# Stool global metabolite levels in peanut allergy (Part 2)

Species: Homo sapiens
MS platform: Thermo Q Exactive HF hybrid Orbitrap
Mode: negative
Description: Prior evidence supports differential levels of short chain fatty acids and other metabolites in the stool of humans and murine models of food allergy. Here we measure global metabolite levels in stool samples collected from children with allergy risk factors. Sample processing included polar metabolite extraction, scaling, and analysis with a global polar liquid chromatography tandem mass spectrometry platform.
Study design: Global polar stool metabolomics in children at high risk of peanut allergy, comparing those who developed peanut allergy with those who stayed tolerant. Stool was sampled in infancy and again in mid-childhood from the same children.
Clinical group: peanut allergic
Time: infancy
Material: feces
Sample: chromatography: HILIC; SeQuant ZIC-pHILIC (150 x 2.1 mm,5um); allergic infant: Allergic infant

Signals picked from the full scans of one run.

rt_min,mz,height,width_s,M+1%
6.64,238.072,2.4e5,18,-
6.64,433.137,2.3e5,15,-
6.64,119.049,1.9e5,6,-
6.64,405.065,1.9e5,10,15
6.64,186.578,1.8e5,23,-
6.64,164.043,1.3e5,18,-
6.64,353.111,1.2e5,8,-
6.64,181.583,1.1e5,12,-
6.64,180.520,1.1e5,12,-
6.64,386.146,1.0e5,8,-
6.64,370.058,7.8e4,9,-
6.64,91.039,7.7e4,11,-
6.64,107.876,6.2e4,11,-
6.64,86.362,4.0e4,13,-
6.67,180.474,2.8e5,15,-
6.67,181.629,2.7e5,15,-
6.67,169.061,2.3e5,21,-
6.67,134.053,1.6e5,14,-
6.67,93.000,1.1e5,8,-
6.67,201.087,1.1e5,14,-
6.67,165.978,6.9e4,10,-
6.67,103.998,6.6e4,13,-
6.69,115.076,1.3e5,13,-
6.69,130.087,1.3e5,25,-
6.69,260.580,1.0e5,22,-
6.69,116.071,9.1e4,15,-
6.69,207.087,8.6e4,35,-
6.69,589.131,7.9e4,12,-
6.69,253.130,7.1e4,33,-
6.72,196.028,1.6e5,17,-
6.72,119.050,1.1e5,8,-
6.72,216.087,1.1e5,17,-
6.72,101.060,1.0e5,54,-
6.72,217.119,7.3e4,11,-
6.72,243.025,7.2e4,16,-
6.72,181.014,6.3e4,4,-
6.72,175.024,5.5e4,13,-
6.72,207.050,4.9e4,9,-
6.74,166.054,3.1e5,13,-
6.74,455.168,1.0e5,34,-
6.74,274.141,9.6e4,7,-
6.74,389.109,8.9e4,7,-
6.74,204.036,8.9e4,21,-
6.74,160.040,8.0e4,16,-
6.74,164.977,6.7e4,7,-
6.74,92.021,5.9e4,14,-
6.74,234.044,5.8e4,7,-
6.74,369.130,5.3e4,18,-
6.74,77.945,4.4e4,31,-
6.76,144.066,3.1e5,23,-
6.76,215.103,2.1e5,37,-
6.76,344.182,1.2e5,33,-
6.76,90.970,1.1e5,26,-
6.76,101.023,1.1e5,30,-
6.76,162.980,1.1e5,14,-
6.76,583.313,1.0e5,16,34
6.76,73.017,9.8e4,26,-
6.76,210.126,6.6e4,12,-
6.76,174.985,6.4e4,12,-
6.76,123.901,6.4e4,10,-
6.76,93.018,6.1e4,12,-
6.76,231.571,6.0e4,20,-
6.76,355.016,5.7e4,8,-
6.76,107.879,5.1e4,19,-
6.76,126.055,4.9e4,5,-
6.76,104.042,4.8e4,10,-
6.76,96.226,4.6e4,24,-
6.76,77.943,4.5e4,12,-
6.76,185.129,4.2e4,19,-
6.78,323.094,2.7e5,19,21
6.78,73.040,1.5e5,8,-
6.78,175.061,9.6e4,19,-
6.78,110.035,8.6e4,10,-
6.78,199.076,7.4e4,33,-
6.78,266.029,6.3e4,10,-
6.78,322.098,6.0e4,22,-
6.78,93.000,5.9e4,13,-
6.78,349.161,5.7e4,22,-
6.78,304.097,4.8e4,19,-
6.78,532.204,4.5e4,14,-
6.78,125.899,4.0e4,5,-
6.81,425.121,1.8e5,16,24
6.81,117.055,1.7e5,12,-
6.81,187.072,1.6e5,16,-
6.81,236.056,1.3e5,22,-
6.81,171.138,1.1e5,37,-
6.81,149.986,8.7e4,19,-
6.81,233.066,7.2e4,28,-
6.81,103.998,6.8e4,20,-
6.81,126.019,5.5e4,11,-
6.81,235.170,5.2e4,10,-
6.81,141.066,4.9e4,9,-
6.81,91.039,4.4e4,8,-
6.81,94.996,4.1e4,12,-
6.81,451.136,4.0e4,14,-
6.81,176.071,4.0e4,4,-
6.81,234.163,3.9e4,18,-
6.83,292.140,1.6e5,27,-
6.83,291.654,1.0e5,21,-
6.83,263.071,9.1e4,25,-
6.86,114.935,5.0e4,12,-
6.88,133.022,2.1e5,16,-
6.88,152.082,8.7e4,22,-
6.88,243.062,8.2e4,23,-
6.88,166.957,6.4e4,21,-
6.88,501.265,6.2e4,11,-
6.88,126.019,5.5e4,8,-
6.88,94.963,4.2e4,55,-
6.88,413.141,3.9e4,15,-
6.90,111.019,3.1e5,28,-
6.90,87.008,2.2e5,31,-
6.90,297.094,2.1e5,19,-
6.90,121.029,1.2e5,28,-
6.90,149.986,9.4e4,14,-
6.90,116.071,8.7e4,13,-
6.90,301.140,7.5e4,25,-
6.90,235.046,5.6e4,21,-
6.90,216.088,5.5e4,8,-
6.90,197.067,5.4e4,15,-
6.90,202.072,4.2e4,17,-
6.93,263.023,2.9e5,18,11
6.93,133.078,2.2e5,21,-
6.93,213.007,1.3e5,19,-
6.93,120.044,7.1e4,15,-
6.93,123.901,6.0e4,12,-
6.93,180.033,4.0e4,9,-
6.96,185.093,1.5e5,22,-
6.96,197.045,1.4e5,19,-
6.96,306.058,9.7e4,19,-
6.96,120.045,6.5e4,14,-
6.96,145.991,5.9e4,14,-
6.96,230.103,5.4e4,18,-
6.96,290.082,5.0e4,8,-
6.96,96.976,4.1e4,21,-
6.96,399.176,3.9e4,9,-
6.96,405.115,3.9e4,12,-
6.98,324.023,2.7e5,23,12
6.98,405.206,1.9e5,27,22
6.98,275.094,1.7e5,16,-
6.98,93.034,1.2e5,22,-
6.98,130.087,1.1e5,16,-
6.98,96.969,7.8e4,30,-
6.98,396.151,5.5e4,17,-
6.98,166.075,5.3e4,18,-
6.98,98.024,4.6e4,12,-
6.98,175.061,4.4e4,27,-
6.98,274.098,4.1e4,8,-
7.01,143.107,1.1e5,19,-
7.01,73.040,7.5e4,14,-
7.01,147.044,7.1e4,9,-
7.01,303.089,6.8e4,16,-
7.01,130.050,6.4e4,6,-
7.03,164.109,2.9e5,8,10
7.03,161.082,1.9e5,11,-
7.03,352.125,1.5e5,22,-
7.03,145.050,5.4e4,9,-
7.03,114.935,4.7e4,16,-
7.03,116.034,4.6e4,16,-
7.03,173.095,4.3e4,16,-
7.03,163.051,4.0e4,10,-
7.06,117.055,1.7e5,11,-
7.06,91.039,1.7e5,6,-
7.06,147.045,1.1e5,15,-
7.06,206.049,8.8e4,32,-
7.06,396.127,8.8e4,22,-
7.06,165.038,6.8e4,16,-
7.06,248.054,6.5e4,15,-
7.06,245.077,5.1e4,15,-
7.06,188.092,4.9e4,25,-
7.06,146.965,4.9e4,10,-
7.06,162.023,4.7e4,16,-
7.06,270.047,4.5e4,13,-
7.06,326.082,4.0e4,7,-
7.08,149.045,1.4e5,16,-
7.08,304.151,1.3e5,35,-
7.08,135.054,8.3e4,19,-
7.08,72.992,6.0e4,13,-
7.08,112.051,5.2e4,11,-
7.08,171.587,5.1e4,37,-
7.08,204.063,5.0e4,6,-
7.08,278.113,4.4e4,13,-
7.08,150.066,4.0e4,16,-
7.10,248.114,2.0e5,21,-
7.10,133.023,1.7e5,11,-
7.10,203.103,1.4e5,25,6
7.10,231.068,1.2e5,13,-
7.10,99.044,9.3e4,28,-
7.10,96.969,8.2e4,34,-
7.10,159.030,7.9e4,21,-
7.10,300.039,7.7e4,19,-
7.10,243.124,6.9e4,31,-
7.10,323.098,6.8e4,10,-
7.10,165.068,6.0e4,13,-
7.10,115.039,6.0e4,27,-
7.10,201.051,4.9e4,6,-
7.10,265.019,4.6e4,15,-
7.10,235.170,4.3e4,27,-
7.13,161.009,1.9e5,8,-
7.13,276.113,7.5e4,13,-
7.13,101.060,6.6e4,21,-
7.13,98.024,6.2e4,14,-
7.13,202.108,5.4e4,24,-
7.13,219.013,4.6e4,17,-
7.13,135.002,4.0e4,10,-
7.15,277.110,2.8e5,13,-
7.15,157.013,1.4e5,20,-
7.15,305.135,1.1e5,25,-
7.15,304.614,9.2e4,18,-
7.15,136.034,8.5e4,12,-
7.15,152.082,7.9e4,31,-
7.15,88.825,5.0e4,17,-
7.15,259.063,4.8e4,11,-
7.15,147.066,4.6e4,7,-
7.15,89.223,4.6e4,17,-
7.15,192.059,3.9e4,16,-
7.15,246.023,3.9e4,7,-
7.17,158.045,2.4e5,22,-
7.17,161.082,1.8e5,14,-
7.17,99.044,1.3e5,19,-
7.17,304.109,8.9e4,14,-
7.17,449.233,8.5e4,22,12
7.17,187.041,6.0e4,16,-
7.17,143.065,4.5e4,21,-
7.17,173.093,3.9e4,30,-
7.20,144.038,1.1e5,7,-
7.20,366.140,1.1e5,13,-
7.20,135.094,9.4e4,8,-
7.20,345.178,6.4e4,31,15
7.20,232.087,6.1e4,16,-
7.20,122.024,4.8e4,20,-
7.20,197.005,4.6e4,15,-
7.20,96.976,4.3e4,13,-
7.20,94.996,4.1e4,52,-
7.20,379.172,4.1e4,15,-
7.22,117.055,2.2e5,29,-
7.22,233.083,2.1e5,16,-
7.22,71.013,1.2e5,13,-
7.22,76.969,5.7e4,7,-
7.25,102.055,4.1e4,14,-
7.28,85.028,9.3e4,25,-
7.28,244.130,6.5e4,28,-
7.28,257.089,5.7e4,18,-
7.28,107.050,4.9e4,17,-
7.30,101.023,1.6e5,39,-
7.32,90.970,2.4e5,51,-
7.32,343.089,6.4e4,15,-
7.32,253.119,5.7e4,22,-
7.32,149.081,5.3e4,17,-
7.32,134.053,4.9e4,4,-
7.32,159.030,4.1e4,10,-
7.32,173.064,3.9e4,23,-
7.35,226.083,2.6e5,22,11
7.35,95.979,5.6e4,32,-
7.35,103.998,4.0e4,23,-
7.37,100.040,1.2e5,16,-
7.37,123.988,5.1e4,6,-
7.40,121.029,1.4e5,22,-
7.42,188.042,6.6e4,16,-
7.42,115.039,5.4e4,40,-
7.44,219.077,2.6e5,20,10
7.44,362.097,8.1e4,18,18
7.44,101.060,6.4e4,19,-
7.44,154.025,5.5e4,21,-
7.44,150.055,4.4e4,20,-
7.44,188.042,4.4e4,11,-
7.46,253.068,4.4e4,15,-
7.46,122.967,4.2e4,10,-
7.49,180.992,1.3e5,12,-
7.49,330.069,1.1e5,18,14
7.49,119.034,9.2e4,7,-
7.49,243.048,8.9e4,17,-
7.49,146.081,6.9e4,15,-
7.49,166.957,5.3e4,33,-
7.51,389.120,1.8e5,23,-
7.51,115.076,9.7e4,45,-
7.51,195.087,9.6e4,23,-
7.51,327.104,9.1e4,16,-
7.51,90.027,8.9e4,10,-
7.51,452.116,6.8e4,20,-
7.51,386.132,5.8e4,18,-
7.51,203.018,5.3e4,17,-
7.51,146.082,5.2e4,15,-
7.51,131.083,5.1e4,8,-
7.51,268.087,3.9e4,20,-
7.53,130.113,3.1e5,6,-
7.53,181.080,1.8e5,16,-
7.53,358.198,1.3e5,14,-
7.53,101.060,9.7e4,18,-
7.53,234.080,9.3e4,23,-
7.53,377.135,7.3e4,13,-
7.53,243.963,4.0e4,14,-
7.56,265.019,7.4e4,16,-
7.56,122.024,4.6e4,18,-
7.56,73.040,4.6e4,18,-
7.56,247.093,4.0e4,26,-
7.58,115.076,1.1e5,26,-
7.58,266.014,9.0e4,16,-
7.58,399.127,8.3e4,13,-
7.58,171.138,7.9e4,27,-
7.58,130.439,7.3e4,14,-
7.58,129.735,6.4e4,12,-
7.58,154.061,6.2e4,21,-
7.58,281.248,5.6e4,9,-
7.58,233.155,5.1e4,50,-
7.58,333.112,5.0e4,13,-
7.58,100.052,4.9e4,14,-
7.58,197.076,4.6e4,10,-
7.58,184.072,3.9e4,9,-
7.61,270.004,2.8e5,12,-
7.61,143.107,1.8e5,36,-
7.61,157.123,1.8e5,32,-
7.61,304.122,1.6e5,15,-
7.61,128.007,1.2e5,4,-
7.61,224.041,1.2e5,16,-
7.61,272.044,1.2e5,10,-
7.61,116.071,1.1e5,40,-
7.61,182.033,1.1e5,17,-
7.61,201.088,9.7e4,16,-
7.61,242.114,7.1e4,14,-
7.61,259.068,7.1e4,10,-
7.61,235.170,5.7e4,10,-
7.61,155.001,5.3e4,10,-
7.61,245.029,5.1e4,13,-
7.61,274.141,4.9e4,14,-
7.61,241.108,4.2e4,10,-
7.61,131.034,4.1e4,7,-
7.63,207.008,2.2e5,12,-
7.63,209.048,1.6e5,15,-
7.63,160.025,1.3e5,15,-
7.63,474.148,1.2e5,10,-
7.63,160.098,9.5e4,14,-
7.63,161.083,8.9e4,10,-
7.63,152.082,7.2e4,24,-
7.63,199.170,6.8e4,31,-
7.63,279.085,6.8e4,15,-
7.63,142.050,5.5e4,13,-
7.63,136.069,4.9e4,14,-
7.63,124.983,4.6e4,4,-
7.65,116.034,2.9e5,16,-
7.65,161.008,1.4e5,13,-
7.65,116.071,1.2e5,9,-
7.65,310.079,1.2e5,9,-
7.65,307.089,1.0e5,19,-
7.65,118.050,7.8e4,10,-
7.65,342.105,7.3e4,12,-
7.65,114.935,5.9e4,12,-
7.65,155.001,5.6e4,9,-
7.65,118.050,5.5e4,9,-
7.68,191.030,2.8e5,9,-
7.68,385.110,1.6e5,9,-
7.68,149.045,1.6e5,5,-
7.68,201.113,1.5e5,12,-
7.68,337.054,1.3e5,9,-
7.68,131.084,1.2e5,10,-
7.68,194.022,9.9e4,5,-
7.68,213.012,9.2e4,5,-
7.68,225.088,8.7e4,12,-
7.68,150.041,8.0e4,15,-
7.68,396.116,7.3e4,8,-
7.68,260.064,6.3e4,9,-
7.68,129.055,6.3e4,6,-
7.71,257.078,2.6e5,11,-
7.71,279.060,2.0e5,8,-
7.71,206.046,1.6e5,12,-
7.71,333.100,1.3e5,8,-
7.71,325.114,1.2e5,5,-
7.71,229.048,9.4e4,8,-
7.71,197.067,7.6e4,14,-
7.73,149.045,2.9e5,8,-
7.73,212.017,2.6e5,11,-
7.73,324.130,1.6e5,9,-
7.73,127.692,1.3e5,8,-
7.73,134.048,1.0e5,8,-
7.73,199.076,8.6e4,8,-
7.73,95.979,7.5e4,9,-
7.73,183.992,7.3e4,8,-
7.76,314.086,2.8e5,10,-
7.76,117.055,1.8e5,18,-
7.76,248.039,1.5e5,8,-
7.76,129.032,1.5e5,12,-
7.76,486.183,1.5e5,8,-
7.76,319.078,1.1e5,8,-
7.76,131.009,1.0e5,8,-
7.76,189.040,9.5e4,5,-
7.79,246.109,2.1e5,8,-
7.79,121.029,1.6e5,16,-
7.79,96.969,1.1e5,14,-
7.79,456.172,5.8e4,6,-
7.79,77.861,4.9e4,8,-
7.81,447.063,1.7e5,25,-
7.81,237.098,1.7e5,15,-
7.81,96.228,6.9e4,10,-
7.84,103.039,2.8e5,17,-
7.84,100.985,2.5e5,14,-
7.84,93.033,1.9e5,18,-
7.84,366.141,1.7e5,17,-
7.84,177.040,1.5e5,9,-
7.84,278.124,1.5e5,22,-
7.84,165.055,1.2e5,18,-
7.87,99.044,1.8e5,9,-
